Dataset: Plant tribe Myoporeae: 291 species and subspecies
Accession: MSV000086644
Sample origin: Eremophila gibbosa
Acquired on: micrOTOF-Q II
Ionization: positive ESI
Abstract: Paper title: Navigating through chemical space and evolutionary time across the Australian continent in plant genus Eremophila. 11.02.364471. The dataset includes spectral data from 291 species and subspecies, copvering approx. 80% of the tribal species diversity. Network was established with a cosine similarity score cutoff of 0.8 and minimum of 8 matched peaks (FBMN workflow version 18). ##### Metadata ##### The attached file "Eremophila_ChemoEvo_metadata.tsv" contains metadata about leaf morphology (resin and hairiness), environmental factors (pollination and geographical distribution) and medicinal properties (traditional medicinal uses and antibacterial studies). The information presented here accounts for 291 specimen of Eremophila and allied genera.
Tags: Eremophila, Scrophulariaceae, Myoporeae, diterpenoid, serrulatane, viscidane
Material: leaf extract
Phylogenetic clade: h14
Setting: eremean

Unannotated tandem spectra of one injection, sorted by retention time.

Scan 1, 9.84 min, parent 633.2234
103.0533	84
131.0488	999
132.0521	141
137.0606	334
138.0601	98
149.0595	71
161.0596	63
175.0761	207
267.1730	52
271.1355	163
275.0879	122
279.0945	48
289.1357	52
291.0937	48
293.0955	65
311.1259	299
312.1342	93
323.1297	104
324.1277	67
329.1817	69

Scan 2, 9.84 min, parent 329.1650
69.0679	47
145.0637	79
157.0668	57
159.0808	108
171.0835	122
185.0975	90
199.0712	65
199.1015	93
201.0643	46
203.0705	61
213.1289	111
215.0715	41
215.1043	48
227.1021	44
229.0846	53
239.1078	106
243.1289	61
253.1191	67
255.1078	56
257.1138	118
257.1474	60
267.1819	50
269.1902	48
271.1336	70
301.0348	41
313.1905	57
316.0598	999
317.0598	122

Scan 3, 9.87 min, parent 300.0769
77.0356	55
121.0588	73
131.0497	75
168.0295	878
169.0457	70
181.0123	165
183.0289	109
199.0270	144
272.0942	120
286.0447	999
286.1314	57
287.0558	66

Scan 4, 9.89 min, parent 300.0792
140.0471	69
165.0197	51
168.0280	999
168.0972	58
178.0184	80
181.0156	55
199.0388	45
272.0941	213
273.1223	58
282.0804	45
286.0446	625
287.0535	112

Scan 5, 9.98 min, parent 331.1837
69.0711	91
123.1215	88
131.0883	129
133.0659	101
145.0629	342
157.0688	167
159.0791	348
171.0808	166
173.0590	112
173.0992	111
175.0741	120
177.0559	91
185.0954	182
187.0781	161
189.0552	122
199.1185	242
201.0551	155
201.1249	102
203.0759	119
211.1097	88
213.1305	197
215.0671	109
215.1429	96
217.0852	145
227.1422	188
229.0863	93
229.1190	113
239.1089	177
245.1124	123
255.1385	159
257.1190	166
271.1359	180
287.0625	119
295.1831	106
315.0489	377
316.0589	999

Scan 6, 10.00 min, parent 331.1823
69.0696	195
109.1030	150
131.0864	318
145.0659	657
147.0805	194
157.0647	186
159.0801	999
171.0801	424
173.0962	291
185.0954	275
187.0775	316
187.1091	378
189.0576	197
199.1116	323
201.0559	155
201.1278	253
203.0691	228
213.1274	502
215.0690	244
215.1479	173
217.0876	240
227.1044	149
227.1417	192
229.1222	147
239.1099	190
243.0999	380
255.1315	278
255.1643	225
257.1222	477
258.1178	156
269.1940	176
270.0536	162
271.1349	302
313.1813	262
315.0490	324
316.0590	804

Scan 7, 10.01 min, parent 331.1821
69.0698	179
109.0982	171
131.0852	220
145.0657	999
157.0651	288
159.0808	920
169.1070	145
171.0807	413
173.0966	330
175.0725	160
177.0508	157
185.0933	301
187.0785	212
189.0534	314
199.1103	369
201.0547	333
201.1277	295
203.0727	217
213.1252	511
214.1292	148
215.0681	324
217.0838	254
225.1232	188
227.1103	232
227.1359	243
229.0834	181
243.1086	173
253.1245	174
255.1438	198
257.1225	570
258.1218	157
269.1956	145
271.1331	410
313.1780	245
315.0512	280
316.0564	518

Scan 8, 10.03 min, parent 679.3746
123.1159	47
189.0835	55
203.0720	78
275.1278	58
295.1702	81
313.1788	246
329.1683	76
331.0728	251
331.1931	364
332.1959	160
333.0991	49
677.3461	94
677.4844	55
679.3831	999

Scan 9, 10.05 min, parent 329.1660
69.0707	277
95.0847	227
123.1165	262
145.0667	658
157.0651	278
159.0805	999
171.0793	370
173.0941	367
183.0820	195
185.0974	483
187.0749	290
189.0519	365
197.0971	385
199.0724	220
199.1116	404
201.0598	357
203.0715	231
209.0968	264
211.0782	235
211.1116	582
213.0950	218
213.1284	542
215.0668	354
217.0858	409
223.1141	256
225.1279	562
227.1062	437
229.0870	302
239.1115	343
251.1405	193
253.1204	354
255.1365	306
257.1156	310
267.1718	544
271.1299	260
316.0584	410

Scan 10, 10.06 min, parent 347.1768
145.0639	289
159.0781	231
183.0804	167
187.0755	273
197.0983	185
199.1109	300
211.1116	455
213.0889	155
213.1237	270
223.1164	218
225.0919	203
225.1266	296
227.1069	343
237.0902	174
239.1098	336
241.0914	178
241.1184	258
251.1503	173
252.1531	171
253.1243	370
255.1048	281
255.1325	280
257.1166	301
267.1718	999
268.1070	162
268.1763	338
269.1235	155
269.1462	189
269.1848	242
271.1289	410
283.1303	413
293.1561	334
311.1647	372
313.1750	309
329.1771	367
331.1919	308

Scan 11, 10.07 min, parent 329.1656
69.0685	478
123.1151	289
145.0641	755
157.0642	458
159.0812	803
171.0797	552
183.0797	464
185.0961	550
187.1060	301
189.0560	457
197.0975	833
199.1110	787
201.0539	302
203.0686	395
209.0943	524
210.1025	299
211.1113	999
212.1257	309
213.1241	485
215.0725	347
217.0871	303
223.1116	490
225.1278	881
227.1060	822
229.0844	371
237.0961	289
237.1247	305
239.1098	770
241.1182	298
243.1043	291
253.1241	714
256.1106	293
257.1191	408
267.1755	983
268.1116	309
316.0544	347

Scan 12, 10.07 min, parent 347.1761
159.0797	128
185.0948	128
187.0740	113
197.0965	198
199.1101	221
209.0936	125
211.1109	325
212.1165	125
213.1225	140
215.0695	122
217.0884	114
223.1095	173
225.1275	405
227.1041	450
237.0916	229
239.1075	233
240.1083	115
241.0915	145
241.1180	145
251.1417	226
253.1220	498
254.1273	115
255.0999	265
257.1189	180
265.1212	132
265.1595	152
267.1737	999
268.1782	186
269.1210	155
269.1917	134
271.1363	139
283.1310	410
293.1567	303
311.1642	389
329.1732	293
331.1836	141

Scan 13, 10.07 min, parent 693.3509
329.1768	999
330.1793	225
331.1875	69
347.1880	685
348.1863	98

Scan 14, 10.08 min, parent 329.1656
81.0695	316
145.0661	560
157.0641	350
159.0812	362
171.0794	457
173.0957	324
183.0798	336
185.0945	466
187.0738	326
195.0760	237
197.0959	612
199.1138	627
203.0687	274
209.0939	457
210.1042	262
211.0759	283
211.1107	949
212.1196	333
213.0938	337
213.1217	359
217.0858	260
223.1128	541
225.1260	999
227.1068	630
237.1293	268
238.1340	278
239.1076	471
241.0843	264
251.1368	378
252.1543	317
253.1209	732
255.0999	313
255.1361	300
267.1742	814
268.1091	262
316.0606	280

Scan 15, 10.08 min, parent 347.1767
159.0796	126
171.0775	97
185.0941	104
197.0968	143
199.1113	196
209.0966	129
211.1100	405
212.1199	89
213.0887	148
217.0860	119
223.1095	210
225.0928	149
225.1249	429
227.1052	282
229.0861	105
237.0895	221
238.1373	137
239.1107	244
241.0887	177
241.1192	167
243.1044	120
251.1389	323
253.1242	467
254.1256	99
255.1020	277
256.1070	122
265.1576	184
267.1735	999
268.1129	120
268.1815	120
269.1190	146
271.1340	139
283.1355	342
293.1540	342
311.1613	190
329.1780	285

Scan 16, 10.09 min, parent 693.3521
311.1698	57
329.1768	999
330.1747	223
331.1860	61
347.1887	503
348.1855	108

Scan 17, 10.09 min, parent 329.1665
69.0329	212
145.0687	271
159.0823	330
169.1006	215
173.0932	236
183.0798	288
185.0959	341
187.0756	254
195.0809	251
197.0960	581
199.1088	578
201.0584	270
209.0964	364
211.1103	864
212.1136	300
213.1231	410
214.0971	215
215.1032	222
223.1145	522
225.1262	999
226.1274	365
227.1081	686
237.1145	305
238.1350	441
239.1118	520
243.1002	252
251.1346	455
252.1516	260
253.1216	651
255.1282	312
257.1215	215
267.1739	764
268.1106	343
269.1165	289
283.1353	276
316.0605	230

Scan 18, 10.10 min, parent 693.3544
329.1751	999
330.1792	244
331.1837	55
347.1870	646
348.1877	102
349.1943	40

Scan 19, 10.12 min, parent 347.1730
159.0802	103
185.0941	113
187.0780	101
197.0954	204
199.1131	183
209.0962	174
211.1129	436
213.0578	149
213.1271	115
217.0838	117
223.1118	245
225.0908	107
225.1278	509
227.1044	246
229.0804	194
237.0883	180
238.1322	138
239.1052	272
239.1389	184
241.0941	246
251.1078	162
251.1441	250
253.1241	525
255.1038	250
265.1189	146
265.1586	180
267.1750	999
268.1073	132
268.1776	208
269.1160	253
269.1590	237
283.1347	416
284.1364	157
293.1534	296
311.1658	257
329.1755	296

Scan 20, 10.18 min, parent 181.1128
59.0442	51
65.0406	67
67.0542	155
69.0686	111
77.0375	264
79.0554	241
81.0319	58
81.0706	168
83.0473	92
83.0841	73
91.0539	375
93.0705	844
95.0860	410
97.0654	68
97.1081	49
103.0513	70
105.0683	218
107.0505	51
107.0856	999
109.1031	63
111.0830	55
117.0703	57
119.0851	225
120.0513	66
120.0865	57
121.0649	108
121.1005	393
125.0591	58
135.1159	736
136.1182	55
139.0788	49
145.1028	271
163.1117	319

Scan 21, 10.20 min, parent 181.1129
67.0549	144
69.0318	111
69.0705	163
77.0383	216
79.0537	382
81.0698	238
82.0807	53
83.0829	87
91.0542	420
93.0696	958
94.0718	74
95.0464	57
95.0864	390
96.0944	93
97.0584	74
105.0705	164
107.0841	999
108.0905	66
109.0625	58
109.1012	85
111.0447	71
111.0741	56
117.0734	88
119.0836	166
120.0944	66
121.0654	203
121.1018	626
122.1048	60
123.0775	55
135.0811	98
135.1176	797
136.1212	70
139.0727	126
139.1100	61
145.1073	186
163.1117	304

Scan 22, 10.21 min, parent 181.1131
67.0572	50
69.0325	90
69.0705	144
77.0387	52
79.0531	284
81.0698	254
83.0527	45
91.0544	324
92.0601	47
93.0704	705
95.0863	260
97.0640	122
105.0688	276
107.0849	999
108.0910	49
111.0441	70
115.0534	47
117.0739	53
119.0855	165
120.0892	53
121.0658	114
121.1000	386
122.0686	51
122.1036	49
125.0600	48
130.0761	65
133.0685	49
135.1194	386
136.1181	111
139.0758	135
145.1015	151
148.0877	42
153.1215	66
163.1109	202
163.1536	45
164.1116	47

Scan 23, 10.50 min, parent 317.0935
145.0612	51
147.0471	118
159.0781	54
182.0195	163
197.0456	999
198.0512	127
201.1265	69

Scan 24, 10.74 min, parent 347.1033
109.1019	57
145.0287	65
177.0547	200
182.0225	110
197.0457	999
198.0472	90
199.0525	46
271.1411	86

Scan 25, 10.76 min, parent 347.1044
145.0301	53
177.0545	188
182.0209	111
197.0452	999
198.0498	83
347.1093	63

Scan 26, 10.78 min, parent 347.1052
145.0283	75
177.0537	162
182.0198	104
197.0449	999
198.0487	96

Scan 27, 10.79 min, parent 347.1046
145.0267	56
177.0551	174
182.0214	73
197.0449	999
198.0488	72

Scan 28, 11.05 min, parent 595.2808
81.0739	67
85.0651	61
189.0521	47
191.0857	71
227.1422	241
228.1432	76
229.1056	62
253.1219	87
271.1334	999
272.1320	206
273.1351	58
289.1423	171
290.1491	54
290.1887	51
480.2590	52
523.2538	76
524.2603	62
541.2676	55
559.2675	48

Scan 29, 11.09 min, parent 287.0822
103.0569	62
131.0518	95
151.0258	48
153.0416	42
168.0029	70
171.0808	49
181.0139	45
183.0292	999
184.0301	119
185.0954	65
203.0678	51
209.0447	46
215.0808	40
253.1203	43

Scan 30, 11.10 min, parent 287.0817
103.0545	56
131.0491	193
153.0173	42
183.0295	999
184.0324	85

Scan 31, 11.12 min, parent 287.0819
103.0533	110
131.0480	241
153.0141	42
183.0298	999
184.0301	61

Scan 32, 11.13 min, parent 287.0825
103.0537	58
131.0500	202
183.0289	999
184.0335	69

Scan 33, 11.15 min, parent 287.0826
103.0540	50
131.0490	211
183.0280	999
184.0312	101

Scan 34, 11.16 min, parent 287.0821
103.0551	49
131.0488	199
132.0523	42
183.0288	999
184.0316	92

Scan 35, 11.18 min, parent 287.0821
103.0532	64
131.0495	167
183.0293	999
184.0332	85

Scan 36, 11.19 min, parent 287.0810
103.0531	67
131.0485	156
183.0289	999
184.0323	108

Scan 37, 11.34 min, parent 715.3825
313.1702	76
331.1900	999
332.1967	298
349.2021	417
350.2084	68
542.4706	52

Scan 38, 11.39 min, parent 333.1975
97.1021	43
109.1013	65
121.1030	57
131.0828	108
145.0616	47
145.1042	60
157.0721	41
159.0791	156
160.0845	41
171.0772	57
173.0941	81
185.0917	100
199.1065	120
199.1410	47
213.1302	217
214.1325	70
215.1739	53
227.1428	999
228.1474	192
230.2055	41
241.1650	81
241.1926	74
242.1991	65
251.1925	48
257.1902	145
269.1911	552
270.1919	139
287.1964	183
290.2662	48
297.1864	340
298.1868	56
315.1949	348
316.2003	78

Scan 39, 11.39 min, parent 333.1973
125.0628	49
129.0705	63
131.0491	55
131.0858	80
133.0966	48
145.0637	49
145.1015	53
157.0679	44
157.0999	48
159.0800	331
171.0795	47
171.1059	84
185.0940	151
187.0744	61
187.1079	50
189.0589	41
197.1222	43
199.1130	126
201.1523	63
213.1287	304
227.1431	999
228.1474	238
241.1917	99
253.1458	41
255.1271	47
257.2039	103
258.1823	49
269.1881	668
270.1961	165
270.2468	42
279.1732	106
287.1969	171
297.1817	283
298.1830	43
315.1961	382
316.2030	97

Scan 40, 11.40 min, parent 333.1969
109.1004	81
129.0728	64
131.0425	42
131.0851	68
145.0882	44
157.0672	52
159.0779	278
160.0834	75
171.0754	43
173.0966	42
185.0947	112
198.1012	43
199.1101	81
200.1142	41
203.0677	59
213.1257	199
227.1436	999
228.1488	134
229.1665	45
229.1962	47
231.1327	47
241.1251	56
241.1923	74
251.1732	49
257.1913	129
258.1872	44
259.1278	46
269.1884	788
270.1935	98
279.1774	67
287.1991	209
288.2099	49
297.1865	266
298.1819	47
315.1980	386
316.1942	109
